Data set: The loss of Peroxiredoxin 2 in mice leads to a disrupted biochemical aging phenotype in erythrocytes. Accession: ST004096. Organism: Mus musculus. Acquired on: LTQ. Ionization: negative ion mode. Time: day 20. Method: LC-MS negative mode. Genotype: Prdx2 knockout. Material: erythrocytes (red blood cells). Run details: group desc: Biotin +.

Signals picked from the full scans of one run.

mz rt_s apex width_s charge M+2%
652.4 41 1.9e4 4 - -
204.9 41 1.9e4 2 - -
496.8 41 1.8e4 6 - -
437.4 41 1.8e4 3 - -
505.7 41 1.8e4 4 - -
637.4 41 1.8e4 2 - -
536.3 41 1.8e4 3 - -
561.2 41 1.8e4 2 - -
668.5 41 1.8e4 5 - -
496.0 41 1.7e4 5 - -
226.9 41 1.6e4 2 - -
384.8 41 1.6e4 3 - -
526.5 41 1.6e4 5 - -
228.8 41 2.1e5 5 - -
125.1 41 1.0e5 2 - -
129.1 41 8.6e4 4 - -
305.1 41 8.2e4 3 - -
344.6 41 7.3e4 5 - -
250.8 41 5.8e4 5 - -
550.3 41 5.7e4 3 1 -
450.6 41 5.7e4 1 1 -
366.6 41 5.4e4 2 - -
372.8 41 5.0e4 1 - -
412.5 41 4.7e4 3 - -
334.6 41 4.7e4 3 - -
434.7 41 4.6e4 2 - -
306.0 41 4.5e4 2 - -
350.2 41 4.5e4 4 - -
466.6 41 4.2e4 2 - -
633.2 41 4.1e4 3 - -
127.1 41 4.1e4 2 - -
488.5 41 3.9e4 3 1 -
640.2 41 3.8e4 4 - -
634.3 41 3.7e4 3 - -
433.8 41 3.7e4 2 - -
312.6 41 3.7e4 4 - -
356.6 41 3.6e4 4 - -
424.6 41 3.5e4 2 - -
428.0 41 3.5e4 3 - -
388.7 41 3.3e4 2 - -
